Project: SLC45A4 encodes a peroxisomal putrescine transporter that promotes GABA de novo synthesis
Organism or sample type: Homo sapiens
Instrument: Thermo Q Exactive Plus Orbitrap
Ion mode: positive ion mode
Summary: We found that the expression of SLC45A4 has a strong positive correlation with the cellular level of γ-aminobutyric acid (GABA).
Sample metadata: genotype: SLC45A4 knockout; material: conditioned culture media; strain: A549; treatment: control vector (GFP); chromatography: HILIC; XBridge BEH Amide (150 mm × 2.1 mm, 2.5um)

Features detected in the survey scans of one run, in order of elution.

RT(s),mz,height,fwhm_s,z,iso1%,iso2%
1233,102.067,1.7e5,58,-,-,-
1240,158.154,1.7e5,145,-,-,-
1242,89.054,6.2e4,33,-,-,-
1266,216.979,3.9e4,72,-,-,-
1268,173.129,4.1e4,46,-,-,-
1269,169.002,4.6e4,62,-,-,-
1271,252.171,7.3e4,42,-,-,-
1275,116.090,9.0e4,50,-,-,-
1284,119.126,4.9e4,27,-,-,-
1288,457.304,4.1e4,78,-,-,-
1292,236.125,1.1e5,41,-,-,-
1293,155.087,5.0e4,19,-,-,-
1294,297.202,4.4e4,28,-,-,-
1294,254.136,1.1e5,26,-,-,-
1295,253.176,1.2e5,37,-,-,-
1295,721.507,4.7e4,35,1,54,-
1295,117.114,2.0e5,21,-,-,-
1295,255.120,1.1e5,28,-,-,-
1295,180.109,9.9e4,19,-,-,-
1295,421.281,3.9e4,56,-,-,-
1296,227.187,1.0e5,34,-,-,-
1297,153.090,1.5e5,21,-,-,-
1298,179.035,4.9e4,7,-,-,-
1309,554.905,1.1e5,2,-,-,-
1312,571.932,1.4e5,1,-,-,-
1315,571.932,1.7e5,2,-,-,-
1315,537.879,1.2e5,2,-,-,-
